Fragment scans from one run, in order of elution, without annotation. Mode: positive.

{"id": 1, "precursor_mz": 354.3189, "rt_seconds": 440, "data": [[331.299,999],[313.285,553],[97.022,526],[217.087,433],[98.108,339],[314.298,339],[111.120,313],[253.095,293],[351.305,233],[295.263,193],[297.130,120]]}

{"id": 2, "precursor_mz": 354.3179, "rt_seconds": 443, "data": [[354.320,999],[331.250,509],[331.292,391],[129.076,386],[161.107,371],[222.044,326],[79.024,307],[314.263,267],[121.057,257],[349.313,257],[313.313,247],[313.252,242],[149.092,218],[349.280,208],[293.151,203],[313.283,188],[333.278,139],[96.017,79],[332.279,64],[332.863,54]]}

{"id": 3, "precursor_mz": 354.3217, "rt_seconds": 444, "data": [[332.307,999],[354.324,870],[331.304,717],[349.307,317],[230.135,282],[138.136,267],[313.307,252],[147.083,232],[332.280,218],[350.999,208],[117.067,193],[350.301,178],[331.249,163],[352.220,158],[96.085,148],[331.229,124],[296.156,104],[334.399,74],[352.783,59]]}

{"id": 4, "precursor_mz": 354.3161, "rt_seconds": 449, "data": [[331.298,999],[97.046,484],[126.100,428],[277.248,428],[313.293,378],[293.239,360],[77.007,354],[225.112,347],[131.084,323],[271.246,267],[330.969,242],[331.246,242],[332.241,236],[313.263,230],[331.157,217],[233.074,192],[349.294,180],[352.087,161],[350.319,155],[341.225,149],[350.298,143],[352.290,124],[352.342,105]]}

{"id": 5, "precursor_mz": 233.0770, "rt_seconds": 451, "data": [[193.098,999]]}

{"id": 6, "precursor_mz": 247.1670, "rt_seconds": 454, "data": [[124.085,999],[105.037,199],[206.148,135],[206.992,69],[205.797,34]]}

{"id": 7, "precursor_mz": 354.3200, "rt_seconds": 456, "data": [[354.320,999],[331.303,675],[331.269,277],[283.266,215],[314.287,203],[127.131,189],[95.014,150],[352.206,150],[202.990,147],[181.111,138],[332.288,133],[352.342,133],[245.227,127],[137.078,110],[347.163,82]]}

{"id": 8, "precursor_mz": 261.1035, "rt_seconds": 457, "data": [[153.001,999],[244.278,870]]}

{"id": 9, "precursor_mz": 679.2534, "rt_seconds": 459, "data": [[365.132,999],[337.102,471],[366.133,196],[338.104,105],[365.049,51],[367.139,28],[367.112,24],[366.070,21]]}

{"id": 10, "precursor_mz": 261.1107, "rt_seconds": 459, "data": [[261.107,999],[99.912,49]]}

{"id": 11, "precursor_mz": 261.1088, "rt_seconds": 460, "data": [[261.109,999],[258.770,51]]}

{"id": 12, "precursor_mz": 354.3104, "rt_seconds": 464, "data": [[331.305,999],[331.267,903],[222.058,781],[212.203,416],[313.305,404],[149.096,346],[127.093,314],[247.085,307],[332.300,282],[313.273,269],[349.303,262],[334.192,256],[332.145,231],[315.293,199],[316.208,154],[256.203,122]]}

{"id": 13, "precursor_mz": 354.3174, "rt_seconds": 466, "data": [[331.305,999],[354.319,999],[332.307,239],[165.098,177],[99.061,172],[167.101,159],[118.076,157],[117.067,141],[314.292,118],[337.121,116],[184.070,113],[222.057,95],[95.017,92],[350.278,90],[315.146,80],[121.071,74],[303.338,72],[313.286,72],[333.836,51],[334.127,46],[332.091,28]]}

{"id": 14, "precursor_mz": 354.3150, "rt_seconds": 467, "data": [[354.314,999],[331.305,953],[313.283,316],[332.279,188],[332.307,130],[195.142,124],[111.107,110],[315.039,103],[95.084,94],[294.219,92],[233.074,87],[319.221,82],[133.084,73],[218.925,71],[350.327,64],[349.297,60],[336.325,55],[315.278,30],[138.051,20]]}

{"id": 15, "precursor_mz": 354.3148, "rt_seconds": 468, "data": [[354.319,999],[331.292,569],[313.293,350],[332.302,192],[337.238,163],[163.081,141],[330.319,139],[240.127,136],[85.100,131],[149.094,124],[165.106,122],[349.310,117],[99.066,114],[295.269,107],[333.261,102],[331.361,95],[205.155,87],[222.060,87],[296.297,85],[317.151,85],[333.313,58],[177.949,46]]}

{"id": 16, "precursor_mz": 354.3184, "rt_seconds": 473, "data": [[331.303,999],[107.048,270],[332.292,267],[331.250,238],[332.232,215],[309.049,180],[295.234,173],[90.982,167],[117.072,157],[218.915,157],[313.294,154],[333.302,154],[331.223,148],[313.019,132],[216.918,125],[332.319,119],[349.301,119],[337.277,116],[293.199,106],[293.264,80]]}

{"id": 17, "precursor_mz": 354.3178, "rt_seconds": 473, "data": [[354.313,999],[331.305,793],[331.251,432],[332.292,307],[222.051,253],[117.071,206],[333.299,179],[313.278,172],[314.285,162],[332.891,120],[336.281,108],[349.301,108],[301.256,103],[332.319,101],[147.088,98],[352.345,83],[302.022,81],[231.290,79],[223.151,76],[293.216,74],[352.118,47]]}

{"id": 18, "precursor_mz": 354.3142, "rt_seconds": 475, "data": [[331.305,999],[313.293,293],[349.284,204],[332.300,178],[314.260,164],[349.316,144],[229.189,131],[333.282,120],[228.083,113],[294.221,107],[350.308,93],[226.958,89],[310.236,87],[233.065,82],[129.075,71],[331.380,69],[330.280,58],[332.169,44],[314.300,29]]}

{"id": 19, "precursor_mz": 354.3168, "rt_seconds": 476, "data": [[331.299,999],[354.321,975],[332.301,394],[313.296,327],[331.174,267],[95.012,260],[313.267,260],[169.122,208],[113.078,204],[334.314,193],[297.077,179],[352.343,151],[333.303,141],[240.124,120],[350.322,113],[316.254,98],[352.214,98],[139.077,84],[192.823,77],[349.290,39]]}

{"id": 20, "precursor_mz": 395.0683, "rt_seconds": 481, "data": [[337.103,999],[338.107,214],[194.889,191],[260.919,175],[173.804,172],[337.053,158],[254.827,139],[195.133,122],[393.286,122],[120.974,119],[338.069,94],[286.949,89],[140.951,78],[335.098,55],[372.233,50]]}

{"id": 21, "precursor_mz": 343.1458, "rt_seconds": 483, "data": [[163.073,999],[105.035,272],[184.042,114],[164.074,103],[266.994,85],[106.042,69],[341.276,55],[123.027,53],[341.033,45],[325.176,30],[165.074,29]]}

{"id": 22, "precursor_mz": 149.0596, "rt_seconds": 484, "data": [[149.059,999],[148.081,199],[149.005,152],[149.192,50]]}

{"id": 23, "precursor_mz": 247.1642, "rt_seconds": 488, "data": [[124.084,999],[124.052,125],[124.033,123],[165.082,108],[148.087,97],[125.057,88],[125.096,86],[214.917,29]]}

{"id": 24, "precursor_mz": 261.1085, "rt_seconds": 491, "data": [[219.084,999],[112.079,863]]}

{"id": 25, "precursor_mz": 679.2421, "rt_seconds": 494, "data": [[365.133,999],[337.103,690],[366.138,289],[338.107,120],[367.136,35],[339.124,21]]}

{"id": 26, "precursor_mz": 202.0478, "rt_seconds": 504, "data": [[202.047,999],[202.106,127],[201.962,118],[202.208,35]]}

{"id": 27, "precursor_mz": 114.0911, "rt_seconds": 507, "data": [[114.092,999],[96.045,239]]}

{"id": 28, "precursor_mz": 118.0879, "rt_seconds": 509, "data": [[118.089,999],[118.067,166],[118.055,140]]}

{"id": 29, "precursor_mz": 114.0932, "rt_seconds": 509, "data": [[114.092,999],[114.065,329],[113.073,266],[114.023,194]]}

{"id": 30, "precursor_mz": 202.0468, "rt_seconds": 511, "data": [[202.048,999],[157.988,141],[186.729,116]]}

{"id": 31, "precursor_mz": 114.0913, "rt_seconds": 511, "data": [[114.091,999],[102.508,197]]}

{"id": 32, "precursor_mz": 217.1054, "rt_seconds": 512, "data": [[217.103,999],[176.085,168],[133.937,125]]}

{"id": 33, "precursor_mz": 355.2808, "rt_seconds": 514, "data": [[355.276,999],[154.071,143],[222.004,107],[351.189,73]]}

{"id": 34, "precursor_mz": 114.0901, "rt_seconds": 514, "data": [[114.091,999],[114.065,472],[113.049,217],[113.067,166],[114.141,51]]}

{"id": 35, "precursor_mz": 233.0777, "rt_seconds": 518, "data": [[233.077,999],[233.130,132]]}

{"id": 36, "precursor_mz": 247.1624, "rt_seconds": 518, "data": [[124.087,999],[124.069,901],[247.161,451],[201.125,147],[189.117,125],[206.121,117],[125.088,65]]}

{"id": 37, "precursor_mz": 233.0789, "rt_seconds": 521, "data": [[233.079,999],[217.101,61]]}

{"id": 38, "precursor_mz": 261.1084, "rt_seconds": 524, "data": [[261.109,999],[185.099,148]]}

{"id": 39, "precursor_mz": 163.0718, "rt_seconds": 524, "data": [[105.037,999],[122.068,226]]}

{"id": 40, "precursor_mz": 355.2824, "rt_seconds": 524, "data": [[355.282,999],[187.084,131],[94.077,121],[338.084,97],[222.028,78],[353.149,73],[211.116,70],[331.259,56],[353.255,48],[353.202,32],[352.114,27]]}

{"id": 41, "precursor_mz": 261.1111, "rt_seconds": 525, "data": [[261.114,999],[245.143,107]]}

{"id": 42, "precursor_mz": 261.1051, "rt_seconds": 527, "data": [[173.087,999],[139.109,832],[243.142,515]]}

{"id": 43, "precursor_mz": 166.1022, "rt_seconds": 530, "data": [[166.098,999],[165.116,269],[166.134,142],[166.161,112]]}

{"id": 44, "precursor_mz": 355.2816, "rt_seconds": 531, "data": [[355.278,999],[353.284,283],[223.057,221],[284.283,132],[217.079,114],[353.752,55]]}

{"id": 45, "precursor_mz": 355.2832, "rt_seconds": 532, "data": [[355.282,999],[177.086,167],[353.256,157],[222.029,144],[353.220,118],[337.288,110],[273.122,102],[267.151,86],[324.186,78]]}

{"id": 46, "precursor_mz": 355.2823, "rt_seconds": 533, "data": [[355.279,999],[124.086,159],[222.054,125],[139.948,113],[264.042,108],[336.278,102],[338.336,46]]}

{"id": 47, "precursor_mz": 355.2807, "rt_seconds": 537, "data": [[339.281,999],[178.161,756],[125.130,713],[190.904,685],[231.154,628],[309.156,614],[353.226,485]]}

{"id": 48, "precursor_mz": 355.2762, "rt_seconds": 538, "data": [[133.052,999],[299.177,812],[252.051,796],[337.340,718],[353.272,702],[353.204,687],[230.275,187]]}

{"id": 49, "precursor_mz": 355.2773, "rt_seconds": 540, "data": [[355.273,999],[201.129,88],[222.026,86],[353.273,83],[333.029,79],[353.168,77],[279.216,76],[195.114,70],[312.050,69],[311.168,55],[263.131,53],[274.836,32]]}

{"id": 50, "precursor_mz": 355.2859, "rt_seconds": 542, "data": [[355.282,999],[182.144,140],[190.905,110],[265.184,104],[222.061,85],[353.219,76],[235.133,64],[353.264,44]]}

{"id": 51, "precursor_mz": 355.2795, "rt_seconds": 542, "data": [[355.284,999],[222.049,153],[123.118,129],[353.211,92]]}

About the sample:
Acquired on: maXis
Run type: blank
Method: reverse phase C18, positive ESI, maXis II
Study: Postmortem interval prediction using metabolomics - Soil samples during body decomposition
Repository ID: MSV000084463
